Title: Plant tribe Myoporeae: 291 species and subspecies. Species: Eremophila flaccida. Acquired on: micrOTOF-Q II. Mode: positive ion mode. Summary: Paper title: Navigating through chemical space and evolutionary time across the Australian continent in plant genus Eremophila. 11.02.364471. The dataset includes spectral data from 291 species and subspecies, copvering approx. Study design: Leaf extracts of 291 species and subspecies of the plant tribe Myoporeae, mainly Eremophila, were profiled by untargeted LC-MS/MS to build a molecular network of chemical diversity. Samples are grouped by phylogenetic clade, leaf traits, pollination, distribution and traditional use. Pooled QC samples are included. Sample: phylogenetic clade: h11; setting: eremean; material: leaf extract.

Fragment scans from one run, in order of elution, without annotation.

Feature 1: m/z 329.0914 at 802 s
"227.071","100"
"153.019","72"
"199.075","61"
"255.063","40"
"149.021","20"
"273.076","20"
"177.052","18"
"200.080","18"
"228.074","16"
"154.023","10"

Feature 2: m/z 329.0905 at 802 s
"227.068","100"
"153.018","48"
"199.075","36"
"255.067","29"
"273.079","19"
"149.025","13"
"228.078","13"
"200.075","8"
"256.067","7"
"177.057","5"

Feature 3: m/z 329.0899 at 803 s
"227.070","100"
"153.018","54"
"199.080","41"
"255.059","27"
"273.079","23"
"149.023","17"
"177.060","9"
"256.063","8"
"228.075","7"
"131.100","7"

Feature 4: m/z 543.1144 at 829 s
"169.012","100"
"287.055","39"
"166.997","35"
"257.078","31"
"255.065","29"
"259.065","25"
"105.033","21"
"288.054","17"
"121.060","13"
"185.006","13"

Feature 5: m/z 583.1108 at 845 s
"361.036","100"
"362.036","30"
"273.006","19"
"481.091","15"
"335.060","13"
"379.040","12"
"463.061","9"
"393.057","9"
"258.991","7"
"91.050","7"

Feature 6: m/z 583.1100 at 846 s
"361.033","100"
"362.035","30"
"273.006","16"
"335.058","13"
"481.095","12"
"393.058","10"
"107.046","7"
"379.048","6"
"375.038","4"
"274.005","4"

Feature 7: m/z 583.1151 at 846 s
"361.033","100"
"362.034","21"
"273.004","16"
"335.051","11"
"379.048","9"
"482.113","8"
"107.050","7"
"481.112","6"
"363.038","6"
"393.076","6"

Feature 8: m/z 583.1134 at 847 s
"361.033","100"
"362.041","21"
"273.001","20"
"379.039","10"
"335.051","8"
"393.057","8"
"481.084","7"
"107.048","5"
"335.116","4"
"258.996","3"

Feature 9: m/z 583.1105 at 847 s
"361.035","100"
"273.006","23"
"362.034","22"
"481.091","9"
"335.051","9"
"379.056","6"
"393.059","6"
"258.983","6"
"107.051","6"
"335.096","5"

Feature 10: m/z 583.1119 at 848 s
"361.033","100"
"362.036","22"
"273.008","19"
"481.094","9"
"379.042","9"
"393.064","7"
"107.049","7"
"335.061","5"
"482.097","4"
"463.073","3"

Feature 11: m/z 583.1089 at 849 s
"361.035","100"
"362.038","30"
"273.002","21"
"379.046","14"
"481.093","13"
"335.054","10"
"107.050","6"
"393.069","5"
"363.045","4"
"91.055","4"

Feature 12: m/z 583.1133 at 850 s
"361.035","100"
"273.002","30"
"362.041","23"
"481.089","13"
"335.055","12"
"379.056","11"
"107.047","9"
"393.057","8"
"258.987","7"
"333.040","5"

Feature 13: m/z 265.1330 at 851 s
"177.055","100"
"145.029","48"
"117.031","17"
"149.064","10"
"89.034","7"
"71.085","7"
"178.054","6"
"195.071","5"

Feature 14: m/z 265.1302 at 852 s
"177.053","100"
"145.029","58"
"149.061","18"
"178.059","10"
"117.031","7"
"195.066","6"
"203.234","6"
"146.037","6"

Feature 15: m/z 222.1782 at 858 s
"81.069","100"
"95.086","77"
"109.101","57"
"121.101","44"
"123.116","41"
"105.070","38"
"119.086","31"
"67.053","31"
"107.085","31"
"147.117","30"

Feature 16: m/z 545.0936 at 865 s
"365.032","100"
"341.027","60"
"467.077","52"
"423.089","46"
"131.048","37"
"287.055","34"
"485.085","34"
"321.039","29"
"383.037","27"
"366.030","21"

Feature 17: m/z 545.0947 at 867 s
"365.030","100"
"341.025","68"
"485.083","44"
"423.081","43"
"467.081","38"
"383.040","38"
"287.049","38"
"131.049","35"
"366.031","26"
"486.086","25"

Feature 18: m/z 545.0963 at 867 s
"365.028","100"
"341.033","49"
"485.087","44"
"383.035","39"
"287.054","34"
"423.086","29"
"366.034","28"
"467.078","27"
"131.050","25"
"321.040","15"

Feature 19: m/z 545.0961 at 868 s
"365.028","100"
"341.025","47"
"287.053","46"
"467.069","42"
"485.087","38"
"383.037","30"
"423.088","29"
"321.041","24"
"131.049","20"
"243.034","19"

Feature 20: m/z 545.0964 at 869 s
"365.024","100"
"485.085","37"
"287.052","34"
"341.024","32"
"383.040","29"
"131.050","26"
"467.081","25"
"423.089","25"
"366.036","20"
"321.035","18"

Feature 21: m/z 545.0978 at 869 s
"365.034","100"
"341.029","49"
"467.073","49"
"485.084","47"
"287.059","45"
"131.050","35"
"383.037","33"
"423.082","26"
"366.038","26"
"395.086","24"

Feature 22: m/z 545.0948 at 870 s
"365.027","100"
"383.034","40"
"341.028","34"
"485.087","32"
"287.055","31"
"467.083","30"
"423.083","30"
"131.050","20"
"366.030","19"
"337.032","19"

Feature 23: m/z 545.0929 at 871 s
"365.025","100"
"341.027","57"
"467.073","48"
"485.085","38"
"383.039","33"
"423.085","32"
"366.036","28"
"486.086","24"
"287.059","24"
"131.049","23"

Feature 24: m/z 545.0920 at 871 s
"365.026","100"
"423.083","44"
"341.032","40"
"467.082","39"
"287.053","34"
"485.090","30"
"383.041","29"
"131.049","22"
"321.037","20"
"243.058","19"

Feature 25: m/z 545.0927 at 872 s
"365.027","100"
"341.033","65"
"131.049","47"
"287.055","46"
"467.077","44"
"383.041","43"
"423.092","39"
"485.082","32"
"366.027","28"
"337.037","22"

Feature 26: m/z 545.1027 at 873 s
"365.028","100"
"485.087","55"
"341.031","51"
"467.076","46"
"383.039","35"
"423.088","32"
"131.051","28"
"287.055","24"
"366.036","23"
"321.042","23"

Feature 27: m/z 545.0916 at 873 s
"365.028","100"
"341.028","48"
"485.081","44"
"467.075","44"
"423.092","37"
"131.050","35"
"383.038","32"
"287.053","31"
"366.035","30"
"243.059","22"

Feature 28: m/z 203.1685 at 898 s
"105.069","100"
"81.069","83"
"119.085","64"
"95.086","45"
"147.118","34"
"93.069","34"
"133.102","34"
"107.083","32"
"109.102","30"
"91.056","29"

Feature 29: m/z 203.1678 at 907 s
"105.071","100"
"81.070","78"
"119.086","77"
"95.086","50"
"91.054","49"
"107.086","45"
"79.053","45"
"133.105","36"
"93.071","35"
"147.118","34"

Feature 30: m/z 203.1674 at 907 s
"105.070","100"
"119.085","83"
"81.070","66"
"133.101","51"
"91.055","49"
"93.071","48"
"95.085","44"
"67.054","42"
"147.118","41"
"109.102","34"
